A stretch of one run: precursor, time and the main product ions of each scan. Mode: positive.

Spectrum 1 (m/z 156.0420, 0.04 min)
156.0420 [100]; 113.9640 [51]; 72.9377 [41]; 131.9743 [33]; 74.0970 [17]; 90.9482 [15]; 130.0630 [10]; 115.9640 [7]; 114.9670 [4]; 132.9756 [3]; 128.9509 [3]; 73.9383 [3]; 108.9584 [3]; 132.9586 [2]; 146.9614 [2]; 91.0452 [2]; 55.9351 [2]; 130.1028 [2]

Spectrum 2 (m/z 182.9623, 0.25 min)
162.9937 [100]; 134.9989 [85]; 153.0094 [64]; 163.9945 [13]; 172.9777 [13]; 135.9995 [9]; 154.0101 [7]; 116.9883 [7]; 144.9831 [6]; 105.0036 [4]; 158.0149 [3]; 176.0252 [2]

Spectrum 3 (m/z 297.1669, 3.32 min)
297.1674 [100]; 279.1566 [13]; 84.0811 [12]; 86.0970 [9]; 166.0501 [8]; 101.0599 [8]; 122.0603 [7]; 220.8913 [6]; 286.0726 [6]; 167.1183 [5]; 198.0775 [5]; 89.0409 [5]; 91.0452 [5]; 89.9613 [5]

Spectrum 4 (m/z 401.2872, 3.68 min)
401.2874 [100]; 70.0657 [12]; 86.0969 [10]; 84.0812 [9]; 383.3264 [9]; 102.0788 [6]; 136.1031 [5]; 348.2898 [5]; 302.2147 [5]; 107.0867 [5]

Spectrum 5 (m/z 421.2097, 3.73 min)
421.2108 [100]; 86.0970 [10]; 70.0658 [9]; 84.0814 [8]; 184.0758 [7]; 114.0911 [6]; 287.0294 [5]; 209.0691 [4]; 286.0511 [4]; 391.8141 [4]; 76.9747 [4]; 111.0576 [4]; 68.9542 [3]

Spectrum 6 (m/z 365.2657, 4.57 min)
365.2665 [100]; 320.2579 [46]; 72.0815 [10]; 68.9237 [7]

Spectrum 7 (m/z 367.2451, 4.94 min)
367.2451 [100]; 72.0814 [9]; 123.0445 [9]; 350.3049 [8]; 264.9851 [6]; 266.1978 [6]; 276.1127 [6]; 313.1759 [6]; 330.8596 [6]; 195.9499 [5]; 140.0744 [5]

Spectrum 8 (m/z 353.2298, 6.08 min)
353.2296 [100]; 128.1071 [6]; 205.7660 [6]; 81.0699 [5]; 300.9742 [5]

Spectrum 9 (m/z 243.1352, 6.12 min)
243.1355 [100]; 242.2842 [11]; 243.2101 [11]; 243.1593 [6]

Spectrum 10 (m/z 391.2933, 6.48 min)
391.2923 [100]; 149.0233 [14]; 311.7119 [6]; 362.1428 [6]; 85.9389 [5]

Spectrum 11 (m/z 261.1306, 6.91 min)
261.1304 [100]; 243.2106 [23]; 81.0707 [17]; 135.1177 [15]; 95.0862 [14]; 121.1014 [11]; 67.0551 [10]; 107.0859 [9]; 93.0699 [8]; 200.0683 [8]; 173.1324 [8]; 190.7801 [8]; 169.0386 [8]; 153.9253 [7]; 151.8256 [7]; 239.0588 [7]; 131.0856 [7]

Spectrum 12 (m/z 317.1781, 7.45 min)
317.1781 [100]; 271.9641 [4]; 178.9848 [4]; 107.8944 [4]

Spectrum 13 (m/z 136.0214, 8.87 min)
136.0216 [100]; 109.0764 [12]; 94.9008 [6]; 93.0702 [5]; 96.0687 [4]; 107.0859 [3]; 95.0610 [3]

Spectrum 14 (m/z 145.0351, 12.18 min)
122.0194 [100]; 84.9603 [15]; 121.9664 [13]; 97.0081 [9]; 145.0354 [5]; 102.9707 [4]; 62.9298 [3]; 140.0297 [2]; 104.0091 [2]; 120.9811 [2]

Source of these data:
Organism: Rattus norvegicus
Acquired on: Q Exactive
This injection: latitude and longitude as deposited: 42.06 N, 87.67 W; strain: Sprague Dawley; time: time point 1; extract: methanol-water methanol-water (1:1); treatment: control diet; material: feces; method: C18 reverse phase, positive mode, Q Exactive
Title: ONR Primary - Stool and Plasma
Accession: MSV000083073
